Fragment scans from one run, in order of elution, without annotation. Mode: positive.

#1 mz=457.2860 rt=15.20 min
100.1327: 4 / 146.1253: 9 / 296.3706: 5 / 333.2748: 10 / 457.2869: 100

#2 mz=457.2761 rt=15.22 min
105.8623: 2 / 313.1653: 7 / 314.1693: 3 / 323.8305: 9 / 399.7595: 2 / 454.8813: 5 / 457.2774: 100

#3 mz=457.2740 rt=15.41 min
313.1697: 100 / 329.1298: 52

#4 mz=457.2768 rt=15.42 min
158.8769: 43 / 183.0437: 43 / 188.9964: 100 / 312.2085: 76 / 317.9006: 43 / 401.3367: 52

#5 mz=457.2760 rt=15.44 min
181.1425: 4 / 297.1486: 12 / 313.1619: 7 / 376.7218: 4 / 420.1552: 7 / 453.3753: 5 / 457.2745: 100

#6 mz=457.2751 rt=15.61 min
313.1636: 6 / 420.7568: 2 / 457.2784: 100

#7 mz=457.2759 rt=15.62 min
114.8844: 38 / 133.0837: 35 / 283.7473: 50 / 313.1593: 92 / 313.1783: 42 / 314.1717: 100 / 385.3528: 35 / 415.3498: 46

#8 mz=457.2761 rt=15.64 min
68.0044: 3 / 81.8706: 3 / 101.0587: 4 / 101.1242: 3 / 313.1449: 3 / 313.1592: 8 / 320.2139: 4 / 399.3766: 3 / 451.4841: 3 / 457.2771: 100

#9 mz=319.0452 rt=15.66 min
121.9661: 100 / 123.9634: 73 / 157.1403: 21 / 162.9900: 57 / 166.9869: 41 / 168.9884: 45 / 183.0014: 26 / 208.9948: 46 / 211.0009: 33 / 317.1251: 21

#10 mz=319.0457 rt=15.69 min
121.9662: 100 / 123.9638: 15 / 162.9944: 36 / 166.9845: 29 / 168.9820: 19 / 181.0044: 13 / 182.9993: 15 / 208.9879: 14 / 208.9962: 31 / 317.1243: 17

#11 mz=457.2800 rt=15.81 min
176.0691: 6 / 198.9563: 2 / 205.8554: 3 / 313.1742: 2 / 389.2206: 9 / 457.2777: 100

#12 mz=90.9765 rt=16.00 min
53.0382: 100 / 67.0535: 48 / 72.0442: 21 / 79.0432: 23

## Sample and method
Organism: Dictyotales
MS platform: UHPLC-ESI-MS qTof
Preparation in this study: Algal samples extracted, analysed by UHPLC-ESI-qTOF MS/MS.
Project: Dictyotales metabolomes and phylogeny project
